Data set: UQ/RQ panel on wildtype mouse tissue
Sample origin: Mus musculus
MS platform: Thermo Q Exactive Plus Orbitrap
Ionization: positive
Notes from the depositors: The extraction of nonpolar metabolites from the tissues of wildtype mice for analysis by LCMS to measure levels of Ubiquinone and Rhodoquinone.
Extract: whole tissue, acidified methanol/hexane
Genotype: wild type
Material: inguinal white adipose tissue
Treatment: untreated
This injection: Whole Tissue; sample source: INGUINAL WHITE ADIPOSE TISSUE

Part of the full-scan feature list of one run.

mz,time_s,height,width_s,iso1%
773.5,53,1.1e5,1,-
751.5,53,1.5e5,1,71
768.5,53,5.2e5,1,49
773.5,53,1.8e5,1,48
796.6,53,5.8e4,2,52
708.5,55,5.3e4,2,44
664.5,56,8.6e4,3,36
620.4,58,8.8e4,1,34
620.5,58,6.3e4,1,-
768.6,111,5.2e4,5,-
768.6,116,5.4e4,2,-
768.6,117,5.6e4,3,-
768.6,123,5.9e4,5,-
768.6,125,6.3e4,14,-
768.6,147,5.4e4,2,-
768.6,151,5.5e4,3,-
768.6,151,5.6e4,4,-
768.6,155,5.4e4,3,-
768.6,158,4.9e4,1,-
768.6,161,5.3e4,4,-
768.6,165,4.9e4,2,-
768.6,167,4.9e4,5,-
790.6,238,5.0e4,25,-
768.6,239,6.3e4,16,-
760.6,239,4.8e4,5,51
786.6,239,5.5e4,18,46
744.6,240,6.1e4,13,-
752.6,242,1.0e5,14,51
663.5,243,1.1e5,7,-
601.5,243,8.0e4,4,-
634.4,243,5.6e4,8,-
620.4,245,7.7e4,4,-
644.5,245,5.0e4,22,24
628.2,245,8.7e5,2,59
630.2,245,3.6e5,2,9
631.2,245,1.6e5,2,43
601.5,245,1.1e5,4,44
603.5,245,1.0e5,7,5
678.5,245,6.8e4,49,-
812.5,246,1.4e5,8,56
634.4,246,6.9e4,20,-
610.6,246,5.0e4,6,-
628.4,247,6.6e4,2,-
688.5,247,5.1e4,21,-
716.6,248,5.3e4,18,-
620.4,249,8.8e4,14,-
672.5,249,7.8e4,15,-
685.4,249,5.4e4,7,-
735.5,249,4.8e4,4,-
628.5,250,7.8e4,11,-
619.5,250,5.5e4,9,-
722.5,250,7.1e4,22,-
642.5,250,6.5e4,15,14
686.5,250,5.0e4,8,60
641.4,251,7.8e4,27,33
632.5,252,1.3e5,4,42
934.6,252,7.2e4,6,61
700.6,252,4.9e4,16,-
706.5,253,7.4e4,12,48
856.5,253,6.4e4,9,59
662.0,253,9.5e4,4,27
736.0,253,4.9e4,12,-
633.0,254,9.3e4,12,21
648.5,254,7.3e4,10,56
735.5,254,6.9e4,7,-
615.4,254,5.9e4,6,-
736.5,254,5.7e4,11,-
702.2,255,1.1e6,2,66
704.2,255,6.0e5,2,3
705.2,255,2.6e5,2,43
690.5,255,1.8e5,10,-
661.5,255,1.7e5,12,-
632.5,255,1.3e5,5,49
604.0,255,7.3e4,10,-
677.5,255,7.0e4,12,-
764.6,255,6.3e4,12,47
793.6,255,6.1e4,11,-
607.4,255,6.0e4,2,29
675.5,255,4.7e4,23,-
702.3,255,2.3e5,4,-
691.0,255,1.3e5,5,-
657.5,256,6.1e4,9,-
962.6,257,1.1e5,5,67
691.5,257,8.1e4,11,-
632.5,258,1.3e5,4,-
603.4,258,9.0e4,6,-
662.5,258,7.5e4,10,-
656.5,258,5.7e4,4,-
631.5,259,5.3e4,13,-
629.5,259,4.9e4,20,47
719.5,260,1.8e5,9,44
748.6,260,1.6e5,9,50
720.0,261,1.4e5,10,23
749.1,261,1.4e5,8,23
776.2,261,8.3e5,2,73
778.2,261,5.1e5,2,52
679.5,261,1.9e5,2,-
777.6,261,1.4e5,6,54
806.6,261,1.1e5,7,57
807.1,261,9.9e4,6,26
